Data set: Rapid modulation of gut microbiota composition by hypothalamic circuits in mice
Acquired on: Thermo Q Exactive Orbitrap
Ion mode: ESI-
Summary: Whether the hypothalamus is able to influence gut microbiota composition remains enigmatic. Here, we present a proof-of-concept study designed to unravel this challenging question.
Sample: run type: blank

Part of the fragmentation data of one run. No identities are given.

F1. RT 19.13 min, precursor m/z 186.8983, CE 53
61.9883 / 100
91.9905 / 11
122.8959 / 34
168.8165 / 11

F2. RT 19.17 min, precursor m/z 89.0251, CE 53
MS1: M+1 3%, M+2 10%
56.3887 / 3
61.4820 / 3
71.0141 / 7
89.0251 / 100

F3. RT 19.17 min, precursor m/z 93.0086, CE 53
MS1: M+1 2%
57.1208 / 51
64.0070 / 67
71.1368 / 57
74.8090 / 59
93.0100 / 100

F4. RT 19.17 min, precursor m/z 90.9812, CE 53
61.1947 / 94
64.9593 / 99
66.2071 / 100

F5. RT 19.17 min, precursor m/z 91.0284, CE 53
81.5328 / 100

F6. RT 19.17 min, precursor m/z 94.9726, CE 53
59.9091 / 41
91.9915 / 100
92.4171 / 45

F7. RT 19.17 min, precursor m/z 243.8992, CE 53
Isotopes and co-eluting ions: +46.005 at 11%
61.9884 / 100
70.6009 / 5
89.9266 / 7
91.9918 / 7
99.5876 / 7
108.3970 / 5

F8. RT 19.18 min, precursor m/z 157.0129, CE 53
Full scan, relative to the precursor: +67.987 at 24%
61.6779 / 53
61.9248 / 57
67.8193 / 54
89.0250 / 100
91.9891 / 64
112.1792 / 54
115.6813 / 54
119.7500 / 57

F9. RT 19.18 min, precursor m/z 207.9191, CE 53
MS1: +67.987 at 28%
53.3250 / 13
61.9882 / 100
63.8579 / 12
91.9909 / 31
94.6760 / 14
94.8107 / 14
101.4853 / 14
109.3923 / 16
138.0194 / 14
150.6576 / 16

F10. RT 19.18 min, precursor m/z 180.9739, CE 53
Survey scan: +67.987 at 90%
68.9961 / 42
83.0255 / 100
87.1153 / 36
91.9926 / 44
92.9210 / 77
93.9136 / 32

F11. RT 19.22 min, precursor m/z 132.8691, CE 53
68.9958 / 42
80.8819 / 4
91.1036 / 4
91.9901 / 5
112.9870 / 7
132.8693 / 100

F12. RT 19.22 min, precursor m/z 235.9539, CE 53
54.8213 / 2
58.5719 / 2
61.9883 / 100
63.6872 / 3
68.8968 / 2
77.8624 / 2
86.6980 / 2
102.6277 / 2
106.4258 / 2
112.2889 / 2
124.4838 / 2
131.3541 / 2
195.0638 / 2
199.3914 / 3

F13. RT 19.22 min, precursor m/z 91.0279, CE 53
54.0334 / 86
57.4058 / 92
60.6111 / 100
67.4494 / 98

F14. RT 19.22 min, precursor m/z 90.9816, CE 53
56.0629 / 98
58.3078 / 100
59.3455 / 97
64.0407 / 90
73.9275 / 91
76.3680 / 92

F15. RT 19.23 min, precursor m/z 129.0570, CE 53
50.1883 / 7
57.8778 / 8
61.8391 / 7
71.2382 / 10
73.3023 / 8
73.6369 / 8
84.9437 / 100
91.9906 / 9
118.8034 / 9
123.3964 / 12

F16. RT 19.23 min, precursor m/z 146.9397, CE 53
61.9884 / 100

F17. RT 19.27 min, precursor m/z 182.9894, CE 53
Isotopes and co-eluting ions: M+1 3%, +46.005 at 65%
68.9959 / 100
112.9870 / 27

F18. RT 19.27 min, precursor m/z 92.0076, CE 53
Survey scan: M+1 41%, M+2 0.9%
54.9928 / 94
70.0728 / 100
80.8845 / 98

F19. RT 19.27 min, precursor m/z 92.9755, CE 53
57.2345 / 57
65.9990 / 77
68.3647 / 67
74.6249 / 62
92.9757 / 100

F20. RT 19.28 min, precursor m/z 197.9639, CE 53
61.9883 / 100
68.9957 / 22
69.9921 / 2
76.0312 / 2
103.9778 / 6
181.9977 / 3

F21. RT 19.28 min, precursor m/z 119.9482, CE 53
53.2477 / 5
60.2777 / 5
61.7270 / 5
61.9884 / 100
64.6736 / 5
87.4814 / 5
91.4433 / 5
91.9900 / 16
94.1887 / 5
111.3596 / 6
111.4265 / 6

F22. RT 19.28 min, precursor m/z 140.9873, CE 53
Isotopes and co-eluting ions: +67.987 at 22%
54.7272 / 64
60.5150 / 65
68.9957 / 100
70.6026 / 58
78.9972 / 77
85.5449 / 60
124.7960 / 85

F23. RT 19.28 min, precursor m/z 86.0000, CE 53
52.4636 / 26
52.9830 / 21
57.6303 / 24
68.6853 / 23
72.2887 / 24
73.3201 / 24
80.1995 / 24
86.0002 / 100

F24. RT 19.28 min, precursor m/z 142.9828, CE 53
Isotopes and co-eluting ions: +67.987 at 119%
55.9301 / 46
71.9498 / 47
91.9920 / 100
93.0772 / 46
133.0119 / 53

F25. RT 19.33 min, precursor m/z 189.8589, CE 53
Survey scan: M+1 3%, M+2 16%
61.9883 / 100
62.0245 / 2
91.9904 / 4
143.8665 / 56
161.8770 / 37
189.8592 / 6

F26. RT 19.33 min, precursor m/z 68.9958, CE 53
58.4178 / 100

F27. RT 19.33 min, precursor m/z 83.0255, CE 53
52.2704 / 6
54.2477 / 6
67.2627 / 7
83.0256 / 100

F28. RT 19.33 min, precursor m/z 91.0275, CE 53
51.1949 / 75
63.3326 / 72
67.3350 / 74
78.5351 / 100

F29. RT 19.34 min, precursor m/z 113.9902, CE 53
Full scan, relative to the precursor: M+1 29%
51.3929 / 13
68.9958 / 83
69.3028 / 13
69.9993 / 100
75.1871 / 17
90.4672 / 16
91.9898 / 14
99.4869 / 18

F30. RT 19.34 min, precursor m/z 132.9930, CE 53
68.9958 / 100
70.9546 / 9
88.0163 / 9
91.9891 / 15
91.9939 / 12
112.9869 / 10
